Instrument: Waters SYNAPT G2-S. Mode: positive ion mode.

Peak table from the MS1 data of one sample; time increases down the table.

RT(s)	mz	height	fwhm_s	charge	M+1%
795	325.205	5.3e2	4	-	-
797	652.399	7.9e2	3	-	-
797	258.110	5.2e2	1	-	-
798	503.269	4.5e2	3	1	34
799	432.198	5.9e2	2	-	-
799	274.175	6.5e2	7	-	-
799	308.702	5.0e2	2	-	-
800	331.708	5.0e2	2	-	-
800	477.254	9.6e2	24	-	-
801	463.237	5.7e2	4	1	38
803	244.639	5.7e2	5	-	-
803	634.305	5.5e2	1	-	-
803	489.254	6.0e2	9	-	-
803	576.320	4.8e2	5	-	-
804	449.249	4.6e2	4	-	-
805	463.239	7.2e2	8	-	-
806	388.174	5.7e2	3	-	-
806	444.245	4.9e2	6	-	-
806	634.311	4.7e2	3	-	-
809	331.208	9.9e2	2	-	-
809	696.424	5.4e2	5	1	35
811	464.237	4.7e2	3	-	-
812	571.302	4.5e2	1	-	-
812	634.306	6.1e2	9	-	-
813	489.253	6.1e2	18	1	41
814	447.244	5.4e3	78	-	-
815	634.300	4.7e2	1	-	-
817	444.244	5.2e2	3	-	-
817	331.708	4.7e2	3	-	-
817	388.172	8.6e2	2	1	27
817	513.301	5.5e2	2	1	41
818	448.247	1.6e3	28	1	30
819	576.322	5.3e2	5	-	-
819	331.709	4.5e2	4	-	-
822	514.285	8.0e2	1	-	-
822	493.270	5.4e2	5	-	-
823	503.269	6.8e2	2	-	-
823	449.244	5.0e2	2	-	-
825	463.241	6.0e2	2	-	-
826	503.270	5.4e2	3	-	-
826	432.196	7.6e2	2	-	-
827	477.255	5.9e2	3	-	-
829	331.709	7.3e2	1	2	24
830	492.272	2.3e3	16	-	-
831	689.147	2.7e3	8	-	-
831	710.125	1.7e3	9	-	-
831	634.307	1.4e3	13	-	-
831	268.174	4.7e2	4	-	-
831	446.260	4.0e3	22	-	-
831	205.159	5.4e2	2	-	-
831	489.254	6.4e2	4	-	-
831	732.107	5.5e2	10	1	42
831	491.270	7.6e3	20	-	-
831	274.175	9.5e2	14	-	-
831	432.197	9.1e2	8	-	-
831	711.126	5.9e2	4	-	-
832	690.145	1.2e3	6	1	21
832	514.285	7.0e2	2	-	-
832	463.239	9.6e2	10	-	-
832	690.149	8.9e2	1	1	27
832	387.188	6.6e2	7	-	-
832	688.144	1.3e4	7	-	-
832	558.310	1.0e3	15	-	-
832	447.263	9.6e2	6	-	-
832	244.639	9.0e2	8	-	-
832	388.172	5.5e2	8	-	-
832	274.676	5.5e2	5	-	-
832	175.622	4.4e2	4	-	-
832	711.133	5.8e2	3	-	-
832	571.307	5.4e2	3	-	-
834	514.291	6.7e2	3	-	-
834	503.270	6.5e2	10	1	47
834	308.703	7.2e2	6	-	-
834	268.176	5.2e2	1	-	-
835	331.709	6.4e2	7	-	-
835	571.310	5.3e2	1	-	-
835	301.671	5.0e2	2	2	29
836	325.207	1.1e3	16	-	-
836	461.223	4.4e2	3	1	28
837	635.309	6.9e2	4	-	-
837	576.322	5.3e2	4	-	-
837	514.304	4.5e2	1	-	-
837	559.314	4.8e2	2	-	-
839	514.286	8.7e2	3	-	-
841	331.712	5.5e2	1	-	-
842	558.313	8.5e2	2	1	34
843	244.637	4.5e2	1	-	-
844	571.304	5.7e2	5	-	-
844	634.302	6.7e2	2	-	-
844	635.310	4.6e2	2	-	-
845	513.301	8.3e2	11	-	-
849	634.314	4.9e2	2	-	-
849	446.264	5.8e2	1	-	-
851	688.148	6.1e2	5	-	-
851	513.301	6.6e2	6	-	-
853	274.176	7.2e2	1	-	-
854	558.307	6.9e2	2	1	50
854	205.158	4.8e2	4	-	-
855	175.623	4.7e2	4	-	-
855	448.246	5.9e2	4	-	-
